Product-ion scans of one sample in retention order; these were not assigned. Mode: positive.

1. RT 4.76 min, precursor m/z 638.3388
271.2061 3
279.1151 2
335.1676 1
335.1841 2
433.1496 2
453.1186 5
509.1821 23
565.2453 15
621.3044 100
638.3362 24

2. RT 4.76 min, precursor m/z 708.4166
88.1121 15
133.0897 2
177.1117 2
233.1912 3
259.2081 2
277.2167 5
579.3411 3
621.3071 4
691.4678 20
708.4143 100

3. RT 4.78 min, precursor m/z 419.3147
57.0737 9
71.0883 19
85.1034 23
127.1447 15
149.0214 67
167.0305 5
275.1634 53
293.1681 16
419.3204 100

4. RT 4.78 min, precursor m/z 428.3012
100.1121 14
133.0900 4
271.1540 36
411.2664 19
428.2964 100

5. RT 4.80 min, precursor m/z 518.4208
100.1106 25
123.1164 2
124.1291 5
444.3864 7
445.3807 17
518.4144 100

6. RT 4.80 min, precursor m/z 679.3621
59.0634 5
679.3550 100

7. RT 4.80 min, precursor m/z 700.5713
184.0735 4
403.2289 8
403.2478 4
515.3595 8
571.3959 2
571.4230 3
602.5303 3
683.5328 6
683.5585 6
700.5696 100

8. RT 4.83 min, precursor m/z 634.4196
100.1105 13
563.4055 4
617.3914 18
634.4183 100

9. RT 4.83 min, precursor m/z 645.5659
59.0611 3
88.1145 9
403.2357 7
460.2834 6
504.3791 4
508.3644 2
558.4557 2
558.4714 4
628.4822 15
645.5635 100

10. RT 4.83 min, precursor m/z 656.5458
277.2164 6
359.2067 22
415.2719 3
467.3705 5
471.3333 17
527.3901 17
583.4681 3
639.3500 5
639.5248 12
656.5429 100

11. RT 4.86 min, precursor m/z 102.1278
53.0043 1
58.0676 1
60.0473 18
60.0839 18
102.1301 100

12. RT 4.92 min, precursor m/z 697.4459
233.1861 3
697.4380 100

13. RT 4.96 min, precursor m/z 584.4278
549.3957 100

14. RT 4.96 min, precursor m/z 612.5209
165.0909 4
209.1207 5
281.0492 4
315.1805 20
427.3118 26
483.3793 3
595.4830 9
612.5154 100

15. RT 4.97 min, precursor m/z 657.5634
59.0615 1
166.0903 6
184.0728 7
360.2039 7
360.2186 2
471.3253 5
558.4679 33
640.4278 27
657.5616 100

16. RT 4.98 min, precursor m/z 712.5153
88.1123 6
184.0670 4
233.1850 4
357.2388 2
401.2751 3
401.2835 8
523.4637 23
523.4955 7
537.3461 9
712.5124 100

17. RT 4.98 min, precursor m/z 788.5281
399.2391 1
399.2546 3
473.2608 2
488.3571 5
599.5042 100
647.4928 9
770.5237 7
771.4368 3
771.5194 13
788.5267 85

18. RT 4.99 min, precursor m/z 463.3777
177.0914 21
445.3723 54
463.3712 100

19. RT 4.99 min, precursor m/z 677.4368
89.0577 1
184.0785 2
277.2162 1
278.2111 3
677.4379 100

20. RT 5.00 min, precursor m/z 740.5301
88.1105 1
253.2089 2
277.2079 1
339.2838 3
343.2222 2
364.2642 3
599.4938 3
740.5294 100

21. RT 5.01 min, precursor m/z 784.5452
184.0711 7
625.5121 1
643.4757 16
643.4999 2
741.4392 4
750.5311 1
766.5067 8
767.4533 5
782.0231 1
784.5532 100

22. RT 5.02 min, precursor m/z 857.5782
839.5524 100

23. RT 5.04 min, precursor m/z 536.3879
281.0518 17
415.0605 9
536.3824 100

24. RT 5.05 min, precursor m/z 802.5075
125.0028 3
184.0747 56
661.4931 7
784.5862 100

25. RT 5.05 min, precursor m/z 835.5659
177.1104 3
184.0745 10
649.5148 12
652.4894 6
776.4437 3
818.5343 23
835.5692 100

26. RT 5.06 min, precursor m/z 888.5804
385.2656 16
387.2973 7
389.3033 17
611.5109 7
668.2923 10
705.5152 15
783.4487 35
835.5352 8
842.5414 15
888.5850 100

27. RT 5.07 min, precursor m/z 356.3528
57.0721 10
100.1162 6
121.0634 16
133.0858 5
165.0923 10
209.1205 5
227.1282 100
283.2670 17
339.2478 11
356.3541 32

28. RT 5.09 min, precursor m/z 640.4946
100.1127 12
517.4854 2
519.4763 8
620.4166 4
640.4899 100

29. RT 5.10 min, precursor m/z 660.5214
177.1123 5
184.0713 8
233.1937 4
660.5174 100

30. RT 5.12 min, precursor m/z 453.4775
59.0626 5
88.1127 30
333.1401 43
366.3672 34
453.4772 100

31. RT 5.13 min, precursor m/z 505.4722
123.1227 5
168.1028 1
366.3463 2
404.3818 3
432.3844 10
488.4711 2
505.4750 100

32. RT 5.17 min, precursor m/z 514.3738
88.1145 8
514.3724 100

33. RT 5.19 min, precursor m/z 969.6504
336.2266 62
745.3886 100
763.4057 78
840.5806 16

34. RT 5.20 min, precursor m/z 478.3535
88.0776 4
88.1133 100
478.3579 20

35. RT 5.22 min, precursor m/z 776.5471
184.0734 25
593.4250 12
601.5217 39
617.4966 5
618.4086 25
635.5037 5
740.5322 7
742.5392 40
758.5193 19
776.5471 100

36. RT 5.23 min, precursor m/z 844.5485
184.0740 4
649.5191 14
661.4748 7
661.5047 3
785.4451 5
785.4768 6
785.5129 3
826.5646 3
836.0587 2
844.5452 100

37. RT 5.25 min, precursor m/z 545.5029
123.1171 2
472.3969 6
545.5051 100

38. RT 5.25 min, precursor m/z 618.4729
135.0764 2
184.0777 11
618.4787 100

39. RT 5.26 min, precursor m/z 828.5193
184.0720 100
206.0171 8
645.4603 28
645.5115 11
669.5101 11
687.5015 78
769.4581 16
810.5790 26
819.9332 32
819.9602 24

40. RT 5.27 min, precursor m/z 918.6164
175.0941 1
690.4707 4
901.5454 5
918.6140 100

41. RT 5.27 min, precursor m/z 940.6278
939.5706 6
940.4447 3
940.5540 32
940.6078 100
940.6957 6
941.0919 4

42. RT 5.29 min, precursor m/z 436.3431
149.0193 24
149.0301 4
391.2783 70
436.3413 100

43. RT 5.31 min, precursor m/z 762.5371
57.0761 1
184.0682 4
385.2558 4
385.2806 11
399.2531 3
576.5010 27
744.5695 7
762.5381 100

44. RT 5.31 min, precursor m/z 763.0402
122.0620 1
184.0737 3
233.1880 3
277.2163 3
385.2691 1
576.5038 2
621.4772 5
621.5048 1
648.5289 2
763.0310 100

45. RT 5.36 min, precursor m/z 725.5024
57.0755 1
335.1252 7
413.2632 9
548.7885 3
602.4326 7
725.4970 100

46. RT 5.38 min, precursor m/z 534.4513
88.1128 45
517.3519 52
517.3702 10
534.4556 100

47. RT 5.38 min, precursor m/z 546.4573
100.1138 100
184.0756 20
315.1818 53
417.2224 30
473.4049 22

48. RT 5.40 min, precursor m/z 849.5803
184.0695 4
184.0797 5
649.5134 12
762.4445 4
789.5311 10
790.5110 14
831.5755 6
832.5707 9
840.9666 10
849.5798 100

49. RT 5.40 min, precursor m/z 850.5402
184.0710 6
665.5306 1
667.4785 13
791.4286 5
791.4498 8
791.4800 5
832.5893 7
833.5833 2
850.5489 100

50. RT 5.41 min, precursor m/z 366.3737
88.1137 15
88.1258 4
201.0360 2
201.0469 9
203.0467 7
279.0939 100
349.3548 9

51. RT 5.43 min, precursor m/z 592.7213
493.6015 100
507.3411 14

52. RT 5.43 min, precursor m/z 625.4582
625.2817 2
625.3101 10
625.3909 100
625.4465 1
625.5126 12

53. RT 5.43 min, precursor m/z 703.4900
184.0738 14
277.2137 5
703.4988 100

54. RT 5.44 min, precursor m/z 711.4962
59.0640 5
246.1896 3
652.4756 6
694.4948 2
711.4961 100

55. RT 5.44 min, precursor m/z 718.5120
121.0623 2
184.0722 8
301.7445 1
599.3619 4
718.5131 100

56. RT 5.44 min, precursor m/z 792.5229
184.0722 4
310.2756 15
383.2598 5
385.2690 40
408.2514 3
602.5178 4
603.5244 26
607.5091 7
774.5409 12
792.5195 100

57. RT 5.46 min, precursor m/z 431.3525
165.0851 33
167.0672 100

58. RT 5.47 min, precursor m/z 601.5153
133.0874 2
584.4459 10
601.5231 100

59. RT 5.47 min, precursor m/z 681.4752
165.0915 11
277.2103 3
681.4819 100

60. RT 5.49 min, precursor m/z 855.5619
184.0719 55
185.0719 6
371.3439 4
517.4691 14
577.5172 29
578.5231 100
578.5541 10
592.3837 5
592.4026 15
828.5339 24

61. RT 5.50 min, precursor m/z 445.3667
121.0665 6
165.0913 7
278.2357 7
280.9639 2
315.1787 4
316.1710 5
316.1861 10
428.3094 100
428.3882 6
445.3628 14

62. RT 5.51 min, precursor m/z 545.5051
121.0609 2
123.1167 2
165.0864 4
209.1189 3
303.1561 14
303.1722 2
304.1623 13
406.3626 5
472.4101 11
545.5039 100

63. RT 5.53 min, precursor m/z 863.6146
184.0765 13
429.3633 11
746.4937 9
803.4628 2
805.5581 100
846.5718 5
855.0732 10
863.6121 66

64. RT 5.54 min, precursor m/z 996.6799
265.1675 1
327.2898 12
519.4930 1
520.4886 1
624.5077 2
653.3647 16
961.6194 1
961.6555 2
979.6448 6
996.6837 100

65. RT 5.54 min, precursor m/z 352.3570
209.0997 4
222.8059 4
227.1936 10
352.3599 100

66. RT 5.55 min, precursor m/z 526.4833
100.1124 47
101.1044 4
133.0833 20
193.0840 18
221.0901 44
385.2661 100
491.3718 19
526.4822 78

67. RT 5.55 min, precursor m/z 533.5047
81.0686 1
123.1179 2
165.0951 1
278.2301 1
394.3630 2
404.2342 4
460.4146 12
516.3571 11
531.8072 2
533.5020 100

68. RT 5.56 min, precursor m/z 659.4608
277.2081 2
659.4614 100

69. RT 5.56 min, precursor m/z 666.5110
57.0730 7
100.1099 24
134.0890 4
241.1490 5
277.2104 5
278.2155 16
279.2186 16
537.3201 15
649.4355 100
649.4661 8

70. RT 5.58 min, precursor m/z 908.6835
517.4694 2
652.5469 3
666.5145 2
723.4598 1
826.5356 14
826.5713 2
850.5669 4
850.6119 2
891.5926 2
908.6801 100

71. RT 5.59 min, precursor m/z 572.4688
386.2899 7
431.2076 7
572.4698 100

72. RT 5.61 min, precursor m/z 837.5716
184.0737 16
547.4669 13
569.4473 13
577.5200 44
651.5339 26
652.5416 100
695.5066 13
696.5087 79
752.5012 19
752.5336 70

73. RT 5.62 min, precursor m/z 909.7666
283.0181 8
446.3920 4
519.4896 100
623.3112 2
627.5452 4
649.5173 11
792.5560 2
851.6078 6
892.6352 7
909.7786 9

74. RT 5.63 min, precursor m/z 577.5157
133.0862 7
177.1110 5
234.1916 5
277.2161 10
278.2205 11
322.2461 4
448.2654 14
516.3683 4
560.3883 67
577.5179 100

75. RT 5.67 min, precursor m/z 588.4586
93.0704 4
459.2934 6
588.4586 100

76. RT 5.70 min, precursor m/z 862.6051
184.0690 15
277.2255 1
651.5223 6
651.5516 3
774.5450 5
802.4294 1
802.4739 7
804.5500 100

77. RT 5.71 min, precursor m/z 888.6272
184.0731 12
341.3070 3
342.3130 2
627.5358 10
628.5385 49
753.3004 2
789.5225 1
830.5688 100
870.5661 3
871.3782 40

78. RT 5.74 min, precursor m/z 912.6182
184.0712 33
262.0471 20
285.0211 17
328.2945 9
651.5112 31
651.5526 12
652.5258 81
854.5730 100
854.6140 21

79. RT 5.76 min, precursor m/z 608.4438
57.0733 2
121.0682 3
177.1222 2
191.1059 2
233.1873 1
311.1451 2
323.1848 2
555.3623 1
606.4958 3
608.4435 100

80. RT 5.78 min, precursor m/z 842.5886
184.0730 24
351.1571 8
633.3630 3
651.5284 8
674.4347 2
806.5672 2
808.5911 9
824.5743 18
825.4261 5
842.5884 100

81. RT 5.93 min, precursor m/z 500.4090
57.0707 1
121.0702 3
165.0894 12
259.1340 32
371.2601 4
500.4095 100

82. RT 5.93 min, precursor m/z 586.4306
57.0725 4
147.0815 1
159.1162 2
191.0823 3
277.2191 3
385.2773 4
409.7324 1
586.4304 100

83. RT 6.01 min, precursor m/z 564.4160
103.0416 2
135.0789 1
147.0786 1
277.2188 4
388.2165 4
389.3508 7
547.3353 5
564.4146 100

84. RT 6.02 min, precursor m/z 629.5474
163.1433 1
629.5523 100

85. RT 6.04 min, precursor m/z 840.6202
184.0718 14
277.2128 1
600.5049 3
653.5476 3
654.5546 5
655.5551 18
699.5327 2
782.5659 100
823.5444 6

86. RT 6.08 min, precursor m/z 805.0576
184.0741 100
579.5264 2
599.4908 3
621.4621 5
621.4879 76
745.4561 12
745.4860 46
782.5714 56
784.5784 26

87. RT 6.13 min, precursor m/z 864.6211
184.0722 12
679.5707 1
806.5698 100
864.6235 21

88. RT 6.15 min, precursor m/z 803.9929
184.0729 49
185.0741 7
621.4851 20
628.5383 5
662.5362 6
745.4714 20
782.5648 99
783.5702 100
784.5670 19
784.6024 4

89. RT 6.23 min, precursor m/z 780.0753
146.9840 6
184.0730 66
575.4946 9
597.4843 55
721.4720 61
758.5665 75
759.5678 100
760.5753 34
761.5794 7
778.0541 7

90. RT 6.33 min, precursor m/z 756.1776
184.0726 100
458.3167 18
533.3942 16
567.3792 20
648.4858 16
649.5121 13
730.4877 23
731.4771 17
732.4890 19
747.5077 19

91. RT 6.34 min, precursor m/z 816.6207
184.0731 20
580.5281 1
631.5613 4
675.5357 8
717.5296 1
758.5674 100
806.5709 1
807.5797 2
808.5860 19
809.5910 1

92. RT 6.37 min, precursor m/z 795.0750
184.0726 19
579.5300 94
605.5500 100
606.5473 38
653.5452 22
778.5368 12
778.5679 17
781.5551 16
782.5672 14
784.5844 17

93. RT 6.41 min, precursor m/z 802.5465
184.0743 36
197.0798 65
283.2641 16
385.2755 100
526.2899 67
623.4976 16
764.5109 15
767.5479 16
784.5939 35
785.5729 73

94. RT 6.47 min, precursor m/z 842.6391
184.0728 13
637.5096 1
657.5785 2
659.4960 10
782.1011 1
783.4988 10
784.5834 100

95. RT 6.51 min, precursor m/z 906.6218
625.4881 11
651.5309 100
786.4653 5
792.5339 9
792.5636 44
806.5588 6
846.5432 14
848.5836 10
888.6141 10
906.6247 69

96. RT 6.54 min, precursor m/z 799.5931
124.9993 1
184.0728 13
185.0739 4
186.0760 3
797.0428 1
799.5921 100

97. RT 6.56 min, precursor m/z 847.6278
184.0738 12
364.2626 14
367.1939 5
385.2733 24
607.5054 8
744.4464 3
748.5283 95
760.5713 5
786.4689 4
787.4766 100

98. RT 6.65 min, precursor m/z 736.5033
125.0019 3
184.0728 100
185.0752 26
186.0770 11
283.2619 2
385.2748 10
526.2942 7
623.5059 3
736.5018 10

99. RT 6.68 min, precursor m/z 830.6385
184.0724 71
625.5231 5
647.5016 55
743.5729 13
770.4943 12
771.4755 33
772.5830 100
787.4437 15
822.0364 6
830.6431 28

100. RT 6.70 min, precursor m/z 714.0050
184.0721 41
277.2156 12
283.2626 12
385.2741 43
526.3030 25
568.3373 36
569.3470 22
647.4354 18
664.4568 12
714.0007 100

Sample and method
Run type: pooled QC
Method: positive mode
Title: Metabolomics Workbench ST000671 - GNPS - LCR/HCR rat mitochondrial study
Tags: Metabolomics Workbench, ST000671, MS analysis
